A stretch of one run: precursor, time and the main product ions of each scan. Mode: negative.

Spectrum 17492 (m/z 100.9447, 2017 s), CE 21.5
{"mass_to_charge": [99.9243, 100.9245, 100.9321, 100.9446],
 "ab": [34, 69, 100, 86]}

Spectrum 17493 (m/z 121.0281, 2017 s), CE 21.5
{"mass_to_charge": [50.0349, 61.9867, 94.0284, 121.0282],
 "ab": [3, 3, 5, 100]}

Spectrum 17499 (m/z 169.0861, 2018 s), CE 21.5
{"mass_to_charge": [71.0487, 94.9456, 125.0958, 169.0861],
 "ab": [10, 6, 100, 38]}

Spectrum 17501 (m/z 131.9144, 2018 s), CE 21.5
{"mass_to_charge": [99.9243, 100.9322, 101.9093, 106.0908, 115.9193],
 "ab": [17, 10, 3, 3, 100]}

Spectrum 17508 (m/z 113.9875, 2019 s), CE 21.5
{"mass_to_charge": [59.0487, 68.9942, 69.9976, 97.9298, 113.9877],
 "ab": [5, 100, 89, 4, 17]}

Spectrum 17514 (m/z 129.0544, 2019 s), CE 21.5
{"mass_to_charge": [66.4702, 68.9474, 71.1410, 71.1448, 71.4798, 85.0280],
 "ab": [45, 33, 100, 97, 36, 92]}

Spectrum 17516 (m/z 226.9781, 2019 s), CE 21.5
{"mass_to_charge": [68.9942, 112.9842],
 "ab": [7, 100]}

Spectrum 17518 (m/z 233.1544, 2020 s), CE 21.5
{"mass_to_charge": [64.0209, 83.0485, 102.8898, 112.9844, 137.0031, 138.9986, 157.8841, 158.8836, 158.8936, 159.8926, 176.9418, 188.8613, 188.9420, 200.9392, 201.9400, 233.1543],
 "ab": [2, 2, 2, 8, 2, 29, 5, 3, 2, 4, 2, 2, 6, 20, 22, 100]}

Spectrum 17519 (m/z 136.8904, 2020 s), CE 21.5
{"mass_to_charge": [93.0331, 93.0444, 136.8905],
 "ab": [9, 7, 100]}

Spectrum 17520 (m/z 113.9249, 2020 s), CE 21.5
{"mass_to_charge": [57.0330, 59.0487, 68.9942, 69.9976, 71.0664, 71.0704, 97.9297, 113.9249],
 "ab": [4, 4, 100, 88, 3, 4, 4, 28]}

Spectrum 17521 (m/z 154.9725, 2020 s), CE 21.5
{"mass_to_charge": [58.9900, 60.9856, 68.9942, 112.9842, 154.9726],
 "ab": [10, 28, 19, 100, 2]}

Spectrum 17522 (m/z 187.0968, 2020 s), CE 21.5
{"mass_to_charge": [58.8911, 64.9822, 66.9977, 99.9243, 115.9192, 125.0958, 125.9019, 130.9038, 142.8970, 143.8978, 147.9473, 158.8924, 159.8928, 187.0969],
 "ab": [3, 4, 5, 8, 5, 43, 4, 4, 20, 25, 4, 28, 35, 100]}

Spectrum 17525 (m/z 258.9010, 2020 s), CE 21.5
{"mass_to_charge": [70.9815, 100.9450, 112.9842, 147.8783, 164.8881, 200.8583],
 "ab": [38, 7, 7, 6, 66, 100]}

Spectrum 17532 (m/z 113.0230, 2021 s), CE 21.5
{"mass_to_charge": [68.9942],
 "ab": [100]}

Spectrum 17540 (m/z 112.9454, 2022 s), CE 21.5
{"mass_to_charge": [59.0487, 68.9942],
 "ab": [2, 100]}

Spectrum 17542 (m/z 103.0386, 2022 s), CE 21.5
{"mass_to_charge": [57.0331, 59.0124, 59.0487, 103.0385],
 "ab": [100, 6, 22, 21]}

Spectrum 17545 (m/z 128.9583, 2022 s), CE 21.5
{"mass_to_charge": [69.0353, 69.0394, 85.0279, 93.8858],
 "ab": [16, 100, 15, 4]}

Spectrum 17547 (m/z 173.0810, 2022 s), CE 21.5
{"mass_to_charge": [59.0123, 72.0257, 76.9574, 78.9531, 111.0801, 112.9844, 129.8778, 156.8927, 173.0810],
 "ab": [8, 6, 10, 10, 44, 22, 8, 7, 100]}

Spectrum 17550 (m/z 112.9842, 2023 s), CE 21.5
{"mass_to_charge": [59.0487, 68.9942, 112.9842],
 "ab": [2, 100, 10]}

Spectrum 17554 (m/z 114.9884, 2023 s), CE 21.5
{"mass_to_charge": [68.9942, 71.0125, 97.9300, 99.9243, 114.9882],
 "ab": [100, 7, 11, 80, 13]}

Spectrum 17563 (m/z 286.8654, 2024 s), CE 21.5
{"mass_to_charge": [54.9830, 112.9842, 160.8877, 254.8754, 254.9024, 255.8766],
 "ab": [3, 8, 9, 100, 6, 4]}

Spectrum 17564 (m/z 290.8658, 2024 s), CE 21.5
{"mass_to_charge": [164.8879, 258.8757, 290.8657],
 "ab": [13, 100, 4]}

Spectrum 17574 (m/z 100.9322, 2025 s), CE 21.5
{"mass_to_charge": [99.9243, 100.9244, 100.9320, 100.9446, 101.0220],
 "ab": [35, 56, 100, 69, 1]}

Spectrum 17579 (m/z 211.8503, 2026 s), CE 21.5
{"mass_to_charge": [118.9227, 179.8582, 180.8582, 183.0472, 211.8480],
 "ab": [14, 100, 47, 3, 19]}

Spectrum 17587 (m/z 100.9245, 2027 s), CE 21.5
{"mass_to_charge": [57.0326, 70.9980, 100.9245],
 "ab": [3, 16, 100]}

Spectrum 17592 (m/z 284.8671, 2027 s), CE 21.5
{"mass_to_charge": [112.9843, 158.8895, 252.8771, 284.8665],
 "ab": [16, 10, 100, 4]}

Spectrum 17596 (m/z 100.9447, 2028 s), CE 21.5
{"mass_to_charge": [94.0467, 100.9446],
 "ab": [2, 100]}

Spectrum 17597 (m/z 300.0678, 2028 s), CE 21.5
{"mass_to_charge": [68.9940, 112.9842, 187.9409, 211.9390, 231.9315, 236.9723, 243.9290, 254.9207, 255.9294],
 "ab": [4, 100, 12, 15, 10, 4, 8, 5, 27]}

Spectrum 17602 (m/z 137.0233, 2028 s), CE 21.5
{"mass_to_charge": [70.9299, 70.9341, 93.0332, 93.0444, 107.9050, 137.0230],
 "ab": [30, 55, 100, 57, 14, 74]}

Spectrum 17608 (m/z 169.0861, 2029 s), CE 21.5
{"mass_to_charge": [71.0487, 97.0646, 122.8924, 125.0959, 134.8932, 169.0859],
 "ab": [8, 6, 5, 100, 9, 36]}

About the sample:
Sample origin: Solanum lycopersicum
Acquired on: Thermo Q Exactive Plus Orbitrap
Extract: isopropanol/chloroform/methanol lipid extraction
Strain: Moneymaker
Treatment: control (no waterlogging)
Material: roots
Method: C30 reversed phase, negative mode
Run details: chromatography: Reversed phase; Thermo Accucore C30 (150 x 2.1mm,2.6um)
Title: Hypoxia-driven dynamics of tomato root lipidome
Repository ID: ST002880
